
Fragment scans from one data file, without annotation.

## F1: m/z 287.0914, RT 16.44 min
data = [(287.0914,100),(123.0441,78),(255.0680,16),(147.0449,16),(263.9725,7),(124.0460,6),(270.0529,5),(226.0569,3),(248.0009,2),(191.0165,1)]
